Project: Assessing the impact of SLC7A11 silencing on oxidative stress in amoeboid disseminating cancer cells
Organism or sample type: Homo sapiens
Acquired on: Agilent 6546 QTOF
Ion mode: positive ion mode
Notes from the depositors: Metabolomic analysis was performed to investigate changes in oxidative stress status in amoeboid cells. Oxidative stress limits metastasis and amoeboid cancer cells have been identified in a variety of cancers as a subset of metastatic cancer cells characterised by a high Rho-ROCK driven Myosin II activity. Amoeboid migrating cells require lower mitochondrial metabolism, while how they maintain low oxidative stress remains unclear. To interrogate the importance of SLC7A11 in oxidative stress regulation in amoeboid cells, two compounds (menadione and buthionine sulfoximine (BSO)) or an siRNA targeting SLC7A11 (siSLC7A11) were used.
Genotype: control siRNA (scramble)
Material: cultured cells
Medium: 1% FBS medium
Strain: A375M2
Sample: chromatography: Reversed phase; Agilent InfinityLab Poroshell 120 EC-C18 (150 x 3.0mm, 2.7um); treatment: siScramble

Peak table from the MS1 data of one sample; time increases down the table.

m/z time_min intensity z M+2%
1040.128 12.47 1.6e4 - -
852.199 12.47 1.4e4 - -
931.757 12.47 1.4e4 - -
1299.800 12.47 1.3e4 - -
1299.536 12.47 1.3e4 2 -
1157.920 12.47 1.2e4 - -
1040.334 12.47 1.2e4 - -
1042.333 12.47 1.1e4 - -
1305.273 12.47 1.1e4 - -
947.754 12.47 1.1e4 - -
1138.924 12.47 1.1e4 - -
1282.780 12.47 1.0e4 2 -
1304.402 12.47 1.0e4 2 -
1302.651 12.47 9.8e3 - -
854.195 12.47 9.7e3 - -
945.846 12.47 9.6e3 - -
1044.122 12.47 9.6e3 2 -
1278.084 12.47 9.6e3 3 -
1321.787 12.47 9.1e3 - -
1159.808 12.47 9.1e3 3 -
1026.237 12.47 8.8e3 2 -
1302.411 12.47 8.7e3 2 -
1305.034 12.47 8.6e3 - -
1140.027 12.47 8.6e3 3 -
1026.428 12.47 8.5e3 2 -
1282.912 12.47 8.1e3 2 -
1139.906 12.47 7.8e3 3 -
933.112 12.47 7.7e3 - -
1180.021 12.47 7.6e3 - -
1177.692 12.47 7.5e3 - -
949.117 12.47 7.4e3 - -
1175.025 12.47 7.2e3 - -
1304.278 12.47 7.1e3 - -
1321.652 12.47 7.1e3 - -
933.303 12.47 6.9e3 - -
1162.016 12.47 6.4e3 3 -
945.941 12.47 6.3e3 - -
1136.415 12.47 5.9e3 - -
1277.814 12.49 2.0e4 - -
1460.331 12.49 1.9e4 - -
1024.533 12.49 1.8e4 2 -
1138.701 12.49 1.7e4 - -
1460.038 12.49 1.6e4 - -
1039.929 12.49 1.3e4 - -
1280.669 12.49 1.2e4 - -
1136.497 12.49 1.2e4 - -
1460.770 12.49 1.1e4 - -
1040.322 12.49 1.0e4 - -
1302.784 12.49 1.0e4 - -
931.844 12.49 9.8e3 - -
1140.142 12.49 9.7e3 - -
1140.037 12.49 9.6e3 3 -
1044.029 12.49 9.4e3 2 -
852.114 12.49 9.1e3 - -
933.391 12.49 8.6e3 - -
1040.525 12.49 8.5e3 - -
1160.365 12.49 8.4e3 3 -
1140.934 12.49 8.4e3 - -
1162.239 12.49 8.1e3 3 -
1302.517 12.49 8.0e3 - -
1155.826 12.49 7.8e3 - -
1143.140 12.49 7.7e3 - -
1485.184 12.49 7.6e3 - -
1459.756 12.49 7.4e3 - -
1044.522 12.49 7.2e3 - -
1022.035 12.49 7.1e3 - -
1158.583 12.49 6.8e3 - -
1326.645 12.49 6.7e3 - -
1029.028 12.49 6.6e3 - -
1326.399 12.49 6.2e3 - -
1329.646 12.49 5.9e3 - -
1282.794 12.49 5.7e3 2 -
1155.251 12.50 1.3e4 3 -
1278.553 12.50 1.2e4 - -
1026.638 12.50 9.9e3 2 -
1156.144 12.50 9.8e3 - -
1026.339 12.50 9.8e3 2 -
1157.696 12.50 8.6e3 3 -
933.124 12.50 7.9e3 - -
1322.280 12.50 7.2e3 - -
1463.615 12.50 6.8e3 - -
933.755 12.50 6.6e3 - -
1022.488 12.50 6.4e3 - -
1179.916 12.50 6.0e3 - -
947.851 12.50 5.7e3 - -
922.006 12.50 5.6e3 - -
1277.694 12.52 1.5e4 - -
1136.703 12.52 1.3e4 - -
1300.411 12.52 9.6e3 - -
1299.669 12.52 9.0e3 - -
1304.533 12.52 7.3e3 1 -
1140.485 12.52 6.7e3 3 -
1164.466 12.52 6.6e3 - -
1485.765 12.52 6.5e3 - -
1040.630 12.52 6.4e3 - -
1157.901 12.52 5.6e3 - -
1159.928 12.52 5.1e3 3 -
1138.498 12.54 1.1e4 - -
1023.054 12.54 1.0e4 - -
1460.055 12.54 1.0e4 - -
1042.234 12.54 8.4e3 - -
1324.523 12.54 7.1e3 - -
1485.616 12.54 6.3e3 - -
1179.795 12.54 6.1e3 - -
1022.941 12.55 1.0e4 - -
1025.234 12.55 8.4e3 - -
1175.141 12.55 7.5e3 - -
1140.374 12.55 7.1e3 - -
1282.661 12.55 6.8e3 - -
1022.766 12.55 6.3e3 - -
1278.315 12.57 9.8e3 - -
1280.920 12.57 9.0e3 - -
931.579 12.57 8.1e3 - -
945.581 12.57 7.7e3 - -
1158.265 12.57 7.4e3 - -
1143.254 12.57 7.3e3 - -
1293.419 12.57 5.3e3 - -
1293.668 12.57 4.6e3 - -
1022.957 12.59 9.0e3 - -
1460.623 12.59 7.8e3 - -
566.840 12.59 6.3e3 - -
1035.034 12.60 7.2e3 - -
1322.034 12.60 5.0e3 - -
1022.746 12.62 1.7e4 - -
1155.487 12.62 1.0e4 - -
929.775 12.62 1.0e4 - -
1460.197 12.62 8.2e3 - -
136.930 12.62 6.4e3 - -
1460.211 12.62 6.4e3 - -
1141.244 12.62 5.7e3 - -
246.932 12.62 5.2e3 - -
273.164 12.64 1.1e4 - -
1155.706 12.64 8.4e3 - -
1136.381 12.64 8.1e3 - -
1046.123 12.64 5.2e3 - -
1150.146 12.64 4.8e3 - -
1034.942 12.64 4.5e3 - -
1299.923 12.65 9.7e3 - -
1149.930 12.65 6.4e3 - -
374.902 12.67 7.9e3 - -
1138.574 12.67 6.4e3 - -
1158.150 12.67 5.0e3 - -
1155.595 12.69 1.1e4 - -
1135.576 12.69 5.8e3 - -
852.285 12.69 5.0e3 - -
1321.663 12.69 4.5e3 - -
1022.644 12.70 1.6e4 - -
325.112 12.70 1.4e4 - -
1136.604 12.70 7.8e3 - -
1149.818 12.70 6.6e3 - -
1293.546 12.70 6.3e3 - -
1141.025 12.70 6.1e3 - -
1039.934 12.70 5.6e3 - -
1140.818 12.70 5.1e3 - -
1460.350 12.70 5.0e3 - -
252.862 12.70 4.4e3 - -
1186.564 12.72 5.2e3 - -
931.853 12.72 4.5e3 - -
1024.736 12.74 8.4e3 - -
1138.380 12.74 6.3e3 - -
1277.559 12.74 6.0e3 - -
1026.427 12.74 6.0e3 - -
1188.462 12.74 4.6e3 - -
1182.679 12.74 4.4e3 - -
1024.537 12.75 7.9e3 - -
1188.670 12.75 5.0e3 - -
1293.304 12.75 4.6e3 - -
1135.833 12.77 8.9e3 - -
610.801 12.77 6.8e3 - -
1460.488 12.77 4.9e3 - -
610.808 12.77 4.4e3 - -
351.095 12.79 1.7e4 - -
1136.279 12.79 6.9e3 - -
1024.833 12.79 5.8e3 - -
1159.695 12.79 5.4e3 - -
1136.162 12.80 8.1e3 - -
396.883 12.80 5.0e3 - -
1184.581 12.80 4.4e3 - -
306.178 12.82 1.4e4 - -
257.123 12.82 1.3e4 - -
1136.148 12.82 9.6e3 - -
1136.048 12.82 8.6e3 - -
1022.721 12.82 7.3e3 - -
440.856 12.82 5.4e3 - -
1280.653 12.82 4.6e3 - -
136.930 12.84 7.0e3 - -
1277.672 12.84 6.7e3 2 -
296.157 12.85 1.1e4 - -
140.949 12.85 7.7e3 - -
283.112 12.85 7.5e3 - -
1278.305 12.85 6.6e3 - -
126.054 12.85 5.5e3 - -
1149.835 12.85 4.7e3 - -
1022.739 12.89 6.9e3 - -
1300.047 12.89 5.4e3 - -
1278.043 12.90 9.2e3 - -
1022.844 12.90 8.7e3 - -
1222.612 12.90 7.1e3 - -
1069.284 12.90 5.3e3 2 -
1426.035 12.90 5.1e3 - -
